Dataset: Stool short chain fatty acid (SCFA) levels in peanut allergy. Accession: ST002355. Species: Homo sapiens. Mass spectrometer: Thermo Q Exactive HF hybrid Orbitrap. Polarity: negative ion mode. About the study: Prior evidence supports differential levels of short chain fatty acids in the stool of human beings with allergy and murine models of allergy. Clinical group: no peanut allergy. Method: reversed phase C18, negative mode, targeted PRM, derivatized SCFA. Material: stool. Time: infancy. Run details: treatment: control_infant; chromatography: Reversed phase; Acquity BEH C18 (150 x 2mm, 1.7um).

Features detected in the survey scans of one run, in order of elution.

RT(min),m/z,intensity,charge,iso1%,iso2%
4.39,406.2581,9.3e3,-,-,-
4.39,401.8831,7.5e3,-,-,-
4.39,162.9329,7.1e3,-,-,-
4.39,402.8995,6.2e3,-,-,-
4.39,298.9092,6.0e3,-,-,-
4.39,184.8893,9.8e3,-,-,-
4.39,383.8520,8.5e3,-,-,-
4.39,150.9337,7.3e3,-,-,-
4.40,235.8640,1.0e4,-,-,-
4.40,174.9159,9.7e3,-,-,-
4.40,391.8886,9.5e3,-,-,-
4.40,365.8152,7.7e3,-,-,-
4.40,199.8993,2.3e4,-,-,-
4.40,192.9320,1.5e4,-,-,-
4.41,354.8964,8.9e3,-,-,-
4.41,183.9127,6.4e3,-,-,-
4.41,436.8785,6.8e3,-,-,-
4.41,274.8593,5.2e3,-,-,-
4.42,301.9347,1.8e4,-,-,-
4.42,287.9190,6.7e3,-,-,-
4.42,395.9091,6.6e3,-,-,-
4.42,369.9062,2.0e4,-,-,-
4.42,328.8952,1.4e4,-,-,-
4.42,239.0149,9.1e3,-,-,-
4.42,300.9196,8.2e3,-,-,-
4.42,171.9861,6.6e3,-,-,-
4.42,281.9145,6.6e3,-,-,-
4.42,266.8732,6.4e3,-,-,-
4.42,203.8442,6.1e3,-,-,-
4.42,232.9390,6.1e3,-,-,-
4.42,152.0458,5.8e3,-,-,-
4.42,154.8977,5.5e3,-,-,-
4.42,287.9401,5.2e3,-,-,-
4.43,168.9054,1.2e4,-,-,-
4.43,189.0165,1.1e4,-,-,-
4.43,417.9256,7.8e3,-,-,-
4.43,237.8880,6.8e3,-,-,-
4.43,353.8574,8.8e3,-,-,-
4.43,272.9546,8.5e3,-,-,-
4.43,309.9818,8.3e3,-,-,-
